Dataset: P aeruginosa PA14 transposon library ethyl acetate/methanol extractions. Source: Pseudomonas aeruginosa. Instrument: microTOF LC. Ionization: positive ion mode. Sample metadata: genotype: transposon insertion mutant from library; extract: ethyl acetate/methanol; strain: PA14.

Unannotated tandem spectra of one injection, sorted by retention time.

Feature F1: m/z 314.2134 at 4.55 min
strong (>30%): 159.0670 184.0756 314.2119
medium (5-30%): 158.0615 160.0774 162.0512 172.0770 175.0636 176.0685 185.0804 188.0693 196.0746 198.0962 202.0832 210.0905 240.1288 296.1988 312.1957

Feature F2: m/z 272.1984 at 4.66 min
strong (>30%): 159.0680 270.1850 272.1993
medium (5-30%): 146.0555 160.0719 172.0749 173.0814 175.0647 176.0619 184.0746 185.0806 186.0609 198.0863
weak (<5%): 120.9232 168.0775 188.0745 202.0771 226.0923

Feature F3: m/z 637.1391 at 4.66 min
strong (>30%): 260.1608 276.9325 294.9400 536.0839
medium (5-30%): 157.1269 175.0635 261.1613 289.0084 290.0059 292.9416 295.9428 307.0192 333.9894 459.1200 492.1122 534.0865 537.0941 538.0897

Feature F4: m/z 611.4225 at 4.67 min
strong (>30%): 298.2159 314.2104
medium (5-30%): 156.0779 162.0506 288.1899 289.1924 291.1577 296.1997 297.2144 299.2211 300.2267 309.1001 315.2175 343.1143 360.1819 368.0269 464.1604 530.4929

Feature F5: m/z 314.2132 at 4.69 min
strong (>30%): 159.0685 172.0754 314.2119
medium (5-30%): 146.0605 158.0598 160.0732 162.0552 173.0795 175.0622 176.0709 184.0750 186.0886 188.0683 198.0881 199.0977 212.1097 216.1042 296.2003

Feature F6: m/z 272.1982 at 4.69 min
strong (>30%): 159.0677 172.0744 184.0762 270.1807 272.1982
medium (5-30%): 175.0596 185.0835 188.0728 202.0847
weak (<5%): 157.0830 160.0736 174.0549 186.0735 192.0740 198.0897 211.1472 221.1456 228.1867

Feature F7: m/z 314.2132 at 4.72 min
strong (>30%): 159.0662 160.0726 172.0752 184.0718
medium (5-30%): 158.0588 162.0542 173.0809 174.0546 175.0595 176.0684 183.0660 185.0799 186.0841 188.0679 196.0720 198.0857 212.1049 216.0956

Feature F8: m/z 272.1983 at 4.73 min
strong (>30%): 159.0662 270.1824 272.1962
medium (5-30%): 147.0660 160.0704 168.0816 172.0710 175.0625 176.0676 184.0718 185.0817 186.0836 188.0718
weak (<5%): 130.0614 166.0674 173.0892 183.0703 198.0884

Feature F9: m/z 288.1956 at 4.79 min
strong (>30%): 175.0646 288.1996
medium (5-30%): 186.0572 188.0713 286.1833
weak (<5%): 146.0611 147.0688 159.0689 174.0558 176.0682 187.0611 189.0755 200.0753 201.0835 202.0852

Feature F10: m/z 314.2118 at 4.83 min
strong (>30%): 314.2087
medium (5-30%): 146.0570 159.0676 160.0674 162.0547 172.0753 175.0605 176.0656 183.0647 184.0746 185.0810 188.0672 198.0915 212.1077
weak (<5%): 158.0565 186.0885 296.2008 312.2260

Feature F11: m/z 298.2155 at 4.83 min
strong (>30%): 159.0664 298.2148
medium (5-30%): 160.0725 172.0713 173.0801 183.0673 184.0737 185.0797 186.0878 210.0910 211.1007 296.1996
weak (<5%): 130.0615 175.0593 196.0744 198.0928 214.1218 216.1037

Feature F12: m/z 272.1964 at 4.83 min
strong (>30%): 270.1862 272.1961
medium (5-30%): 146.0628 147.0704 155.0130 159.0665 160.0717 172.0768 173.0810 175.0602 176.0792 184.0710 185.0774 186.0549 228.1335
weak (<5%): 188.0671 198.0924 201.0820

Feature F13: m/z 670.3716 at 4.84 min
strong (>30%): 171.1372 315.0984 381.2599 503.2325 527.3121
medium (5-30%): 153.1274 185.0114 227.0907 257.0973 323.1379 333.1058 344.1785 357.2102 372.0863 382.2494 392.1759 435.1586 485.2418

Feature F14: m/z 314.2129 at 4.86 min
strong (>30%): 159.0677 175.0624 314.2119
medium (5-30%): 146.0603 158.0592 160.0725 162.0541 172.0750 173.0784 174.0527 176.0702 183.0629 184.0736 186.0861 188.0715 198.0911 216.1005 312.2283

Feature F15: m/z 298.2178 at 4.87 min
strong (>30%): 159.0651 172.0742 184.0728 186.0863
medium (5-30%): 145.0481 158.0632 160.0732 173.0797 175.0570 176.0620 183.0630 185.0815 188.0598 198.0940 200.0656 210.0994 228.1385 296.1938

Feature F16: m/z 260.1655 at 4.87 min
strong (>30%): 175.0609
medium (5-30%): 104.0486 132.0461 133.0514 146.0565 147.0733 159.0363 176.0695 186.0551 187.0542 188.0713 189.0869 200.0707 214.1215 214.9431 242.1535
weak (<5%): 162.0588 177.0784

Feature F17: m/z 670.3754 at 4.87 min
strong (>30%): 153.1232 315.1072 381.2582
medium (5-30%): 129.0546 171.0029 171.1378 185.0038 203.0230 211.1275 221.0968 245.0285 245.1084 263.0383 287.1064 391.1208 503.2523 527.3263 561.2874

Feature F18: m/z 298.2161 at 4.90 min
strong (>30%): 184.0723 185.0800 298.2137
medium (5-30%): 146.0594 159.0664 168.0788 172.0743 173.0799 186.0895 296.1902
weak (<5%): 160.0704 174.0886 175.0683 183.0657 199.0951 210.0898 212.1024 275.0296

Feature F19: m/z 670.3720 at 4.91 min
strong (>30%): 315.1001 381.2563
medium (5-30%): 85.0260 135.1159 153.1224 171.1329 211.1260 239.0918 245.0341 263.0434 305.1227 333.1105 357.1799 409.1760 503.2401 527.3132 561.2836 562.2731

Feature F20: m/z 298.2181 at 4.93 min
strong (>30%): 184.0755 298.2177
medium (5-30%): 159.0685 172.0755 185.0842 198.0930
weak (<5%): 158.0675 160.0732 168.0814 169.0795 173.0839 175.0601 186.0863 193.8275 199.0942 228.1295 258.1206 296.1953

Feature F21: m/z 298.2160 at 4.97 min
strong (>30%): 298.2159
medium (5-30%): 159.0679 172.0754 184.0752 185.0828 186.0884
weak (<5%): 130.0702 146.0569 158.0666 160.0717 168.0808 170.0637 173.0807 183.0662 187.0928 198.0901 199.0968 214.1256

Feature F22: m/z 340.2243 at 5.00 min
strong (>30%): 159.0661 172.0771 184.0731 186.0534 198.0884 340.2283
medium (5-30%): 147.0868 160.0378 174.0562 176.0697 197.0853 200.0747 223.0947 238.1189 252.1354 256.1696 266.1612 322.2253

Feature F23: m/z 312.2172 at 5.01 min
strong (>30%): 146.0628 159.0699 174.0549 175.0621 188.0708
medium (5-30%): 145.0885 147.0690 158.0664 181.0888 184.0795 186.0700 189.0775 198.0926 202.0926 213.0747 263.1126 310.2224
weak (<5%): 199.1048

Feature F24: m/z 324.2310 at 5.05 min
strong (>30%): 172.0721 184.0751 198.0921 324.2319
medium (5-30%): 145.0447 146.0257 168.0781 182.0928 183.0687 185.0876 186.0883 187.1070 190.0392 191.0313 199.0957 224.1135 227.0621 245.1090

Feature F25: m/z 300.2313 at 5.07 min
strong (>30%): 298.2173 300.2318
medium (5-30%): 159.0686 172.0752 184.0771 185.0853 186.0895
weak (<5%): 158.0563 160.0689 168.0788 173.0824 175.0633 187.0922 188.0711 198.0932 200.1023 212.1090 247.1287

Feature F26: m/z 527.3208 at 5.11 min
strong (>30%): 211.1299 357.1847 381.2548
medium (5-30%): 121.0217 169.0446 187.0596 189.0036 193.1181 221.0985 245.0993 263.1111 305.1242 314.1983 316.1560 358.1846 382.2583 383.2596 410.1453

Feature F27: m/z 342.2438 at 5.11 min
strong (>30%): 159.0641 172.0751 324.2318
medium (5-30%): 158.0468 162.0537 174.0492 175.0622 176.0656 186.0904 188.0672 198.0829 200.0865 201.1092 226.1216 228.1266 244.1318 325.2350 340.2133

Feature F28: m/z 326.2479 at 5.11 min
strong (>30%): 172.0739 324.2279 326.2432
medium (5-30%): 146.0300 159.0672 184.0708 185.0789 190.0328 198.0901
weak (<5%): 160.0721 168.0779 173.0751 186.0872 196.0701 199.0930 212.1004 256.1681 284.2283

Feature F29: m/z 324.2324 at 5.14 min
strong (>30%): 172.0762 184.0755 198.0923 324.2324
medium (5-30%): 159.0707 160.0767 173.0842 183.0646 185.0821 186.0917 199.0969 210.0905 224.1116
weak (<5%): 146.0362 168.0764 196.0792 200.0987 225.1151

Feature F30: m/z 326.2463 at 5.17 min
strong (>30%): 159.0699 172.0744 324.2300 326.2461
medium (5-30%): 160.0754 173.0789 184.0734 185.0842 186.0871 198.0927 200.1018
weak (<5%): 146.0289 168.0835 183.0661 187.0920 190.0288 212.1053 226.1241

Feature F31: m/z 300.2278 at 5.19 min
strong (>30%): 298.2132 300.2286
medium (5-30%): 98.9697 159.0674 172.0726 184.0732 185.0844 186.0850 188.0562 198.0875 211.1941 221.1083 231.0560 239.1088
weak (<5%): 173.0813 175.0660 187.0984 199.0897

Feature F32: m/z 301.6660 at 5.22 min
strong (>30%): 131.0085 146.0562 147.0745 160.0680 172.0709 175.0627 176.0881 179.0524 186.0625 187.0898 188.0734 202.0871 215.0880 227.1008 245.0993 246.1082 299.2301
medium (5-30%): 138.0010

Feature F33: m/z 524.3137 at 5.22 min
strong (>30%): 153.1270 211.1282 357.1866 381.2507
medium (5-30%): 154.1293 171.1376 177.0058 187.0588 203.0150 245.0318 245.1043 263.1132 281.1367 313.1251 329.1335 331.1482 382.2379 409.1749

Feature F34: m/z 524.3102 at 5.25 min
strong (>30%): 153.1269 171.1346 203.0236 211.1288 357.1862 381.2570
medium (5-30%): 187.0581 221.0301 227.0930 245.1068 263.0427 263.1177 305.1259 313.1334 317.1281 331.1370 409.1729 433.2299

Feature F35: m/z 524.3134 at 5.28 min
strong (>30%): 171.1378 357.1812 381.2552
medium (5-30%): 111.1147 135.1196 153.1249 169.0441 203.0162 211.1271 227.0872 245.0333 245.1008 263.0431 263.1132 287.1040 305.1175 317.1219 409.1671

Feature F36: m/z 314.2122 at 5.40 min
strong (>30%): 146.0592 174.0518 175.0586 188.0685 245.1057
medium (5-30%): 69.0667 93.0311 147.0638 148.0534 185.0197 186.0479 189.0662 200.0705 201.0662 203.0601 209.1142 263.1086 312.1973

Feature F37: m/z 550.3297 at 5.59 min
strong (>30%): 169.0413 171.1330 173.0094 211.1321 295.1204 357.1863 407.2729 423.2352
medium (5-30%): 97.0641 116.9891 135.1407 237.1416 311.1443 317.1206 331.1317 391.1630 409.1783 420.4597

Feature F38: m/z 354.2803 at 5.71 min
strong (>30%): 354.2786
medium (5-30%): 133.0519 140.9821 144.0868 146.0676 159.0672 162.0513 172.0744 173.0814 184.0757 186.0885 219.1697 227.1296 228.1298 232.0358 318.0635 338.2099 352.2787

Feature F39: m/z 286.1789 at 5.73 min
strong (>30%): 175.0632 186.0514
medium (5-30%): 131.0668 146.0602 147.0681 158.0564 159.0629 176.0706 177.0705 184.0708 187.0559 188.0660 189.0778 198.0928 200.0642 202.0742 216.9952 284.2610

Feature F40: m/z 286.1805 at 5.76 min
strong (>30%): 146.0582 175.0604 186.0530 188.0707
medium (5-30%): 95.0525 128.0486 147.0598 159.0661 174.0556 176.0593 177.0702 198.0899 199.0840 200.0693 201.0716 202.0865 212.2233 230.1845

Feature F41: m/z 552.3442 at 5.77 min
strong (>30%): 211.1302 239.1609 357.1834 385.2187 409.2934
medium (5-30%): 85.0308 149.0092 158.9929 163.1472 181.1600 187.0545 255.1285 263.0409 273.1375 305.1335 313.1042 348.9963 349.1590

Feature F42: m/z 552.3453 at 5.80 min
strong (>30%): 153.1293 211.1286 273.1371 357.1875 409.2922
medium (5-30%): 85.0275 98.9761 143.0001 181.1602 199.1669 221.0325 221.1104 239.1601 245.0293 263.1128 305.1245 385.2125 443.2626

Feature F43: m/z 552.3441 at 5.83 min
strong (>30%): 211.1321 245.1092 357.1932 409.2923
medium (5-30%): 125.0873 147.0707 153.1421 169.0465 177.0027 181.1541 185.0032 187.0549 255.1290 273.1328 277.1660 283.2625 291.1555 317.1433

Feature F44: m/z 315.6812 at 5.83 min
strong (>30%): 175.0623 188.0675 189.0813
medium (5-30%): 133.0519 147.0583 156.0467 169.0382 176.0627 186.0828 197.0803 207.0556 243.1174 258.1209 263.1116 265.1005 291.1480 296.3591 313.2054

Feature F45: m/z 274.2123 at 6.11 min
strong (>30%): 272.1958 274.2091
medium (5-30%): 116.0527 159.0635 172.0732 175.0650 186.0786 189.0729 202.0799 218.1504 228.1283 231.1613 244.1758 245.1676 247.9902 258.1892 259.1915 259.2675

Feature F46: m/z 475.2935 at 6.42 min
strong (>30%): 251.0480 307.1033 308.1157 363.1768
medium (5-30%): 81.0738 85.0996 239.2275 252.0537 288.2083 309.1129 321.2320 325.1395 364.1749 365.1974 428.2863 431.3390 473.3626 475.2953

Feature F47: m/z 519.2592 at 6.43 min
strong (>30%): 519.2581
medium (5-30%): 119.0597 153.0674 190.1012 251.0362 260.1581 282.2445 307.1038 363.1697 419.2456 470.3770 499.3719 517.2906

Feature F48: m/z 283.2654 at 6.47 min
strong (>30%): 175.0597 184.0759 186.0556 200.0706
medium (5-30%): 117.0576 128.0483 159.0623 174.0548 188.0667 201.0759 212.1114 216.0470 226.0923 237.1407 244.1710 250.0023

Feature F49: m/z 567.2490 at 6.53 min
strong (>30%): 294.0635
medium (5-30%): 85.1071 93.0684 149.1340 153.1302 177.1638 188.0959 209.1888 265.2550 283.2593 284.2932 295.0636 308.2390 511.4799 565.4356 567.2529
weak (<5%): 111.0816 191.1857

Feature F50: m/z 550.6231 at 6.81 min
strong (>30%): 550.6213
medium (5-30%): 198.0851 232.1442 247.1709 260.1707 288.1843 298.3345 299.3492 315.2187 329.1997 330.1951 341.2550 412.2168 472.9268 474.8000 510.3741 535.3250

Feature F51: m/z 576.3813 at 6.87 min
strong (>30%): 576.3857
medium (5-30%): 144.0722 166.0852 211.0933 212.1040 217.0714 286.1764 288.1951 299.1322 414.1984 443.2970 503.3127 510.3298 536.4306 537.3906 539.4021 573.4210 574.4164

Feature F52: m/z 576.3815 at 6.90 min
strong (>30%): 576.3827
medium (5-30%): 114.0986 166.0853 201.0926 268.1411 288.1951 310.3146 364.2129 403.2325 543.2734 544.2692 574.3995

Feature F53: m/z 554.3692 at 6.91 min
strong (>30%): 554.3657
medium (5-30%): 144.0723 146.0452 178.1153 211.1213 288.2096 299.3640 320.0349 394.2971 460.4507 479.2683 515.3536 535.3154 550.6234 551.4006 551.6320 552.6334

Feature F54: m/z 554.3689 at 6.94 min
strong (>30%): 551.6317 554.3758
medium (5-30%): 211.1594 219.0871 269.2709 274.1777 286.1772 295.1564 298.3517 299.3545 316.1712 376.2709 382.6531 398.2326 517.4566 550.6384 551.3694 552.6542

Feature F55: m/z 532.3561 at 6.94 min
strong (>30%): 532.3602
medium (5-30%): 97.0652 120.0784 154.1353 164.1368 175.0932 235.1264 245.1817 260.1450 286.1802 290.1839 304.1823 329.2473 366.2247 459.2775 529.3364 529.4673 530.4125

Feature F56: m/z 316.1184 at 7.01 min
strong (>30%): 175.0625 186.0545 314.2090
medium (5-30%): 114.0100 119.0879 123.0715 142.0670 143.0183 146.0605 147.0664 188.0764 197.0848 198.0847 202.0879 260.0595 261.0592 262.0478 316.1176

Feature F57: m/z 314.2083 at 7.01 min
strong (>30%): 260.0576 314.2107
medium (5-30%): 130.0769 146.0594 154.0869 159.0748 172.1024 175.0605 184.0728 187.0611 188.0680 194.0949 202.0698 256.2718 300.2356 311.7194 312.1963 312.3480

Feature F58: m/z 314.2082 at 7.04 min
strong (>30%): 175.0636 260.0573 314.2105
medium (5-30%): 107.0487 119.0882 130.0699 146.0582 147.0706 154.0160 159.0692 186.0550 188.0738 189.0754 198.0905 213.0710 300.0855 301.2373 312.1873

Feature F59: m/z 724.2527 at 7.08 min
strong (>30%): 683.2327 684.2393 685.2314
medium (5-30%): 359.0488 415.1216 627.1619 667.2036 668.2081 669.1997 686.2347
weak (<5%): 331.0541 333.0393 342.0576 361.0542 549.2150 628.1752 629.1612 673.7701

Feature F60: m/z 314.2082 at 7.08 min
strong (>30%): 175.0643 188.0712 202.0884 312.2013
medium (5-30%): 83.0957 146.0655 148.0712 159.0756 160.0423 172.0784 173.0833 174.0574 176.0675 177.1658 186.0619 201.0394 226.0845 297.2518
